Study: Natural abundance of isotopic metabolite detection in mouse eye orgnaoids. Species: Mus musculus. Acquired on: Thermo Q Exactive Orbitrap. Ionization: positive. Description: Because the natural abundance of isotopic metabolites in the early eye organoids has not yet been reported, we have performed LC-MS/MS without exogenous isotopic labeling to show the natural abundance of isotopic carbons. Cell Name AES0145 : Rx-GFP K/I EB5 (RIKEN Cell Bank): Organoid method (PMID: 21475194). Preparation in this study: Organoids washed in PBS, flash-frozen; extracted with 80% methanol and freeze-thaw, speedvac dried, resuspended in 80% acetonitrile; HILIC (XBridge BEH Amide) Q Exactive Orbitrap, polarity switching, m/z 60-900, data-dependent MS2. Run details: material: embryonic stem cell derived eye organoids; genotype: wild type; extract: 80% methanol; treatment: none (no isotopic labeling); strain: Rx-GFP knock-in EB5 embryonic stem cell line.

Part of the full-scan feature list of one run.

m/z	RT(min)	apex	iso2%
466.0243	11.91	9.6e4	-
91.0946	11.91	8.9e4	-
207.1585	11.93	1.4e5	-
64.0200	11.93	1.1e5	-
148.0874	11.93	9.6e4	-
732.9932	11.93	9.4e4	-
150.9765	11.96	3.5e5	-
187.0113	11.96	1.3e5	-
128.9583	12.02	1.3e5	-
785.4752	12.02	1.1e5	-
632.9501	12.02	1.1e5	-
727.9961	12.02	9.6e4	-
147.1480	12.04	9.0e4	-
666.9839	12.04	7.7e4	-
284.0090	12.04	7.7e4	-
673.9508	12.07	2.1e5	-
218.9430	12.07	2.1e5	-
532.9803	12.07	1.5e5	-
493.0121	12.07	1.0e5	-
219.1433	12.07	9.8e4	-
128.0704	12.10	5.7e5	-
64.0141	12.10	4.4e5	-
710.9582	12.10	2.1e5	-
314.9822	12.10	2.1e5	-
874.9632	12.10	1.1e5	-
139.0863	12.10	1.0e5	-
616.9761	12.12	2.7e5	-
125.0707	12.12	1.7e5	-
704.9779	12.12	1.4e5	-
186.9881	12.15	1.0e6	-
802.5155	12.15	2.3e5	-
256.9983	12.15	2.0e5	-
128.9482	12.15	1.7e5	-
821.9811	12.15	1.5e5	-
121.0647	12.15	1.3e5	-
179.1392	12.15	8.7e4	-
612.9825	12.18	9.1e5	-
269.0133	12.18	7.7e5	-
268.9787	12.18	4.7e5	-
780.9805	12.18	2.7e5	-
515.0468	12.18	1.8e5	-
148.0228	12.18	1.6e5	-
328.9538	12.18	1.3e5	-
786.9822	12.18	1.2e5	-
148.0876	12.18	1.2e5	-
584.9823	12.18	1.0e5	-
664.9959	12.18	1.0e5	-
466.0238	12.18	9.3e4	-
435.0087	12.20	1.0e6	-
694.9846	12.20	6.5e5	-
300.9459	12.20	3.2e5	-
843.5166	12.20	2.1e5	-
268.9701	12.20	2.1e5	-
628.9565	12.20	2.0e5	-
75.4447	12.20	1.6e5	-
134.1059	12.20	1.1e5	-
266.9226	12.20	1.0e5	-
84.5548	12.20	9.2e4	-
84.5562	12.20	8.2e4	-
104.9958	12.23	8.9e5	-
776.9870	12.23	4.6e5	-
66.3324	12.23	1.9e5	-
105.0210	12.23	1.3e5	-
187.0229	12.23	1.3e5	-
269.0482	12.23	1.2e5	-
591.9494	12.23	1.2e5	-
163.0531	12.23	1.0e5	-
122.9642	12.26	2.8e5	-
146.0139	12.26	2.2e5	-
450.9763	12.26	1.8e5	-
105.0046	12.26	1.7e5	-
862.9820	12.26	1.5e5	-
350.9717	12.26	1.5e5	-
105.0923	12.26	1.3e5	-
132.1069	12.26	1.2e5	-
185.1295	12.26	1.0e5	-
107.1080	12.26	9.9e4	-
73.0840	12.26	9.6e4	-
222.1805	12.26	9.4e4	-
92.0615	12.26	8.3e4	-
128.0705	12.28	6.7e5	-
115.0960	12.28	2.5e5	-
207.1620	12.28	2.3e5	-
185.1744	12.28	2.2e5	-
133.0872	12.28	1.7e5	-
152.1067	12.28	1.4e5	-
193.1189	12.28	1.1e5	-
137.1071	12.28	1.0e5	-
137.0684	12.28	1.0e5	-
268.9488	12.31	1.6e5	-
186.9659	12.31	1.4e5	-
157.1520	12.31	1.1e5	-
245.0565	12.31	1.0e5	-
768.9996	12.31	1.0e5	-
147.1479	12.34	8.2e4	-
493.0401	12.37	2.6e5	-
505.9533	12.37	1.7e5	-
207.9719	12.37	1.7e5	-
185.9901	12.37	1.3e5	-
550.9487	12.37	1.2e5	-
161.1289	12.37	7.7e4	-
449.9811	12.39	2.8e5	-
144.1308	12.39	1.3e5	-
297.0059	12.39	1.1e5	-
158.0299	12.39	8.3e4	-
366.0400	12.39	8.1e4	-
858.9900	12.42	3.4e5	-
739.9791	12.42	2.2e5	-
382.0148	12.42	1.4e5	-
410.0037	12.42	1.2e5	-
388.0220	12.42	1.2e5	-
810.0018	12.42	1.2e5	-
136.0756	12.45	1.3e5	-
226.9759	12.45	1.2e5	-
232.9796	12.45	1.2e5	-
340.9825	12.45	1.1e5	-
773.9948	12.45	1.1e5	-
258.9801	12.45	1.1e5	-
214.1411	12.45	8.2e4	-
301.0348	12.45	7.2e4	-
96.9217	12.47	3.2e5	-
152.0218	12.47	1.6e5	-
132.0966	12.47	1.4e5	-
112.8955	12.47	1.3e5	-
126.0549	12.47	1.2e5	-
236.9980	12.47	1.1e5	-
260.9279	12.47	1.1e5	-
614.9824	12.47	1.1e5	-
184.1329	12.47	1.0e5	-
203.1484	12.47	1.0e5	-
621.4711	12.47	9.3e4	-
837.9547	12.47	8.5e4	-
572.0633	12.47	7.4e4	-
292.9526	12.50	1.5e5	-
324.0400	12.50	1.3e5	-
131.0813	12.50	1.1e5	-
203.0765	12.50	9.7e4	-
218.0090	12.50	9.2e4	-
218.0508	12.53	1.1e5	-
732.9925	12.55	1.2e5	-
163.0531	12.55	1.0e5	-
859.9928	12.55	9.3e4	-
187.0038	12.58	6.7e5	-
546.9547	12.58	2.5e5	-
433.0347	12.58	2.2e5	-
128.9580	12.58	1.5e5	-
695.9876	12.58	1.4e5	-
129.1020	12.58	1.4e5	-
189.1327	12.58	1.2e5	-
617.4772	12.58	1.2e5	-
575.9748	12.61	3.5e5	-
118.0773	12.61	1.8e5	-
138.0912	12.61	1.5e5	-
300.0534	12.61	1.0e5	-
105.0470	12.61	9.4e4	-
177.0743	12.61	9.3e4	-
104.9883	12.63	8.9e5	-
322.9696	12.63	3.0e5	-
800.9481	12.63	2.8e5	-
128.9483	12.63	1.8e5	-
199.1074	12.63	1.5e5	-
532.9599	12.63	1.3e5	-
155.1362	12.63	1.3e5	-
170.1173	12.63	1.2e5	-
108.2495	12.63	9.6e4	-
368.9720	12.66	3.0e5	-
698.9779	12.66	2.4e5	-
874.9628	12.66	1.0e5	-
141.1022	12.66	9.3e4	-
226.9992	12.66	9.3e4	-
137.1071	12.69	9.0e4	-
740.4825	12.69	8.8e4	-
814.9938	12.69	7.9e4	-
128.9582	12.74	1.6e5	-
105.0040	12.74	1.4e5	-
862.9819	12.74	1.3e5	-
773.9954	12.74	1.3e5	-
786.9830	12.74	1.3e5	-
680.9885	12.74	1.2e5	-
92.0616	12.74	7.4e4	-
139.0863	12.74	6.7e4	-
187.0090	12.77	1.9e5	-
382.9485	12.77	1.6e5	-
269.0486	12.77	1.1e5	-
286.9772	12.77	1.0e5	-
493.0401	12.80	6.2e5	-
471.0581	12.80	5.9e5	-
204.9673	12.80	3.6e5	-
427.0941	12.80	3.0e5	-
617.4773	12.80	1.4e5	-
518.0154	12.80	1.4e5	-
169.0967	12.80	8.9e4	-
186.9264	12.80	7.9e4	-
191.0970	12.80	7.9e4	-
449.0765	12.82	6.0e5	-
64.0139	12.82	4.6e5	-
203.1484	12.82	1.2e5	-
102.0652	12.82	9.7e4	-
134.1064	12.82	8.3e4	-
128.0705	12.85	7.0e5	-
600.9683	12.85	1.1e5	-
179.1393	12.85	1.0e5	-
614.9842	12.85	9.8e4	-
207.1619	12.88	1.6e5	-
268.9659	12.88	1.3e5	-
158.0299	12.88	1.2e5	-
214.1413	12.88	1.2e5	-
136.0756	12.88	7.7e4	-
751.9587	12.90	1.4e5	-
128.9579	12.90	1.4e5	-
404.9723	12.90	1.1e5	-
148.0876	12.90	1.0e5	-
621.4715	12.93	1.8e5	-
669.9578	12.93	1.6e5	-
268.9479	12.93	1.2e5	-
193.1189	12.93	1.1e5	-
803.0168	12.93	1.0e5	-
146.0131	12.96	1.8e5	-
213.1232	12.96	1.2e5	-
157.1520	12.96	1.1e5	-
205.1461	12.96	9.3e4	-
107.1081	12.96	8.8e4	-
104.9799	12.98	1.8e5	-
186.9662	12.98	1.3e5	-
156.9845	12.98	1.1e5	-
232.9795	12.98	9.8e4	-
105.0922	12.98	9.7e4	-
146.9253	13.01	1.4e5	-
878.9566	13.01	1.2e5	-
354.0086	13.01	1.0e5	-
186.9750	13.01	9.9e4	-
269.0475	13.04	1.3e5	-
186.9698	13.04	8.2e4	-
351.0187	13.06	2.1e5	-
64.0209	13.06	1.6e5	-
187.0236	13.06	1.5e5	-
586.0802	13.06	8.0e4	-
896.9950	13.06	7.1e4	-
104.9885	13.09	9.7e5	-
128.9482	13.09	2.2e5	-
104.9797	13.09	1.5e5	-
532.9599	13.09	1.5e5	-
218.0092	13.09	7.0e4	-
867.4776	13.12	1.6e5	-
214.1644	13.12	1.0e5	-
104.9634	13.12	1.0e5	-
781.4814	13.12	9.3e4	-
142.0862	13.12	8.5e4	-
433.0347	13.14	2.3e5	-
146.0247	13.14	1.9e5	-
837.9540	13.14	1.4e5	-
105.0210	13.14	1.4e5	-
262.2208	13.14	1.4e5	-
197.1284	13.14	1.3e5	-
543.9805	13.14	1.3e5	-
851.0010	13.14	1.2e5	-
436.9622	13.14	1.0e5	-
727.9974	13.14	9.7e4	-
203.9724	13.17	2.5e5	-
128.9582	13.17	1.6e5	-
187.0119	13.17	1.5e5	-
433.0278	13.17	1.5e5	-
269.0260	13.17	1.3e5	-
669.9579	13.17	1.2e5	-
515.0383	13.17	1.2e5	-
859.9919	13.17	7.8e4	-
833.9622	13.23	1.2e5	-
468.9457	13.23	7.3e4	-
161.9925	13.25	1.6e5	-
380.0274	13.25	1.3e5	-
155.1363	13.25	1.3e5	-
168.9633	13.25	1.1e5	-
151.0971	13.25	1.1e5	-
810.0007	13.28	1.3e5	-
81.9878	13.28	9.4e4	-
126.0549	13.28	9.2e4	-
64.0211	13.28	8.6e4	-
191.0971	13.28	7.2e4	-
105.0386	13.31	2.3e5	-
146.0128	13.31	2.0e5	-
137.0684	13.31	1.3e5	-
133.0873	13.31	1.1e5	-
786.9833	13.31	9.1e4	-
124.0868	13.31	8.6e4	-
584.9818	13.33	1.3e5	-
105.0922	13.33	1.0e5	-
105.0002	13.36	1.4e5	-
222.1806	13.36	8.6e4	-
474.0455	13.39	4.6e5	-
556.0481	13.39	4.1e5	-
105.0044	13.39	1.9e5	-
268.9151	13.39	1.1e5	-
205.1549	13.39	1.1e5	-
184.0732	13.41	7.7e5	-
392.0425	13.41	7.3e5	-
187.0040	13.41	6.6e5	-
718.9465	13.41	3.4e5	-
882.9503	13.41	2.2e5	-
540.9728	13.41	1.9e5	-
720.0518	13.41	1.8e5	-
576.5283	13.41	1.4e5	-
164.9297	13.41	1.2e5	-
195.1227	13.41	1.2e5	-
382.0148	13.41	9.6e4	-
884.0559	13.41	8.7e4	-
568.9924	13.44	2.5e5	-
802.0533	13.44	1.5e5	-
141.1022	13.44	1.2e5	-
658.4796	13.44	1.2e5	-
148.0876	13.44	1.0e5	-
136.0757	13.44	8.3e4	-
102.0653	13.44	7.5e4	-
105.0384	13.47	2.3e5	-
142.0864	13.47	8.8e4	-
457.9686	13.49	4.4e5	-
105.0209	13.49	1.5e5	-
617.5290	13.49	1.4e5	-
576.4772	13.49	1.3e5	-
189.1326	13.49	1.1e5	-
658.5299	13.49	1.1e5	-
213.1233	13.49	9.1e4	-
187.0040	13.52	6.4e5	-
616.9761	13.52	3.3e5	-
638.0503	13.52	2.7e5	-
669.9582	13.52	1.5e5	-
240.0327	13.52	1.3e5	-
532.9803	13.52	1.1e5	-
262.2209	13.52	1.0e5	-
168.9460	13.52	9.4e4	-
185.1296	13.52	8.5e4	-
128.9583	13.55	1.6e5	-
518.9902	13.55	1.0e5	-
535.5278	13.57	1.4e5	-
874.9622	13.57	1.2e5	-
354.0089	13.57	1.2e5	-
184.1331	13.57	1.0e5	-
249.1350	13.57	9.4e4	-
156.9846	13.60	1.4e5	-
680.9898	13.60	1.1e5	-
699.4805	13.60	9.8e4	-
226.9993	13.60	9.8e4	-
505.9534	13.63	1.4e5	-
207.1586	13.63	1.3e5	-
404.9723	13.63	1.3e5	-
104.9635	13.63	1.3e5	-
177.1325	13.63	1.1e5	-
207.0583	13.63	1.0e5	-
131.0813	13.63	7.5e4	-
587.9557	13.65	1.4e5	-
547.5089	13.65	1.2e5	-
490.0618	13.65	1.0e5	-
91.9718	13.65	8.8e4	-
272.9570	13.65	8.0e4	-
186.9878	13.68	1.1e6	-
731.9932	13.68	7.9e5	-
650.4924	13.68	4.2e5	-
434.9840	13.68	3.9e5	-
878.9566	13.68	1.9e5	-
609.9913	13.68	1.9e5	-
792.9603	13.68	1.7e5	-
773.9951	13.68	1.1e5	-
436.0119	13.68	1.1e5	-
91.0582	13.68	9.8e4	-
227.1754	13.68	9.5e4	-
136.0756	13.68	9.0e4	-
286.9774	13.68	7.4e4	-
690.9914	13.71	9.7e5	-
104.9884	13.71	9.5e5	-
517.0118	13.71	7.6e5	-
621.9735	13.71	7.2e5	-
568.4901	13.71	6.2e5	-
128.0705	13.71	5.0e5	-
472.9964	13.71	4.3e5	-
867.9806	13.71	4.0e5	-
534.9742	13.71	3.7e5	-
657.9779	13.71	2.8e5	-
527.9913	13.71	2.7e5	-
432.9728	13.71	2.7e5	-
268.9744	13.71	2.6e5	-
498.4682	13.71	2.0e5	-
75.4449	13.71	1.7e5	-
515.0467	13.71	1.6e5	-
543.9807	13.71	1.4e5	-
269.0259	13.71	1.4e5	-
186.9666	13.71	1.3e5	-
137.0685	13.71	1.3e5	-
859.9930	13.71	8.6e4	-
777.9901	13.71	8.6e4	-
598.9885	13.74	3.9e5	-
821.9815	13.74	1.5e5	-
337.9885	13.74	9.3e4	-
244.9596	13.74	7.5e4	-
128.9582	13.76	1.7e5	-
241.1614	13.76	1.6e5	-
802.0146	13.79	4.9e5	-
720.5136	13.79	2.2e5	-
118.0773	13.79	1.4e5	-
234.9174	13.79	9.1e4	-
744.9762	13.79	8.4e4	-
810.0009	13.79	7.9e4	-
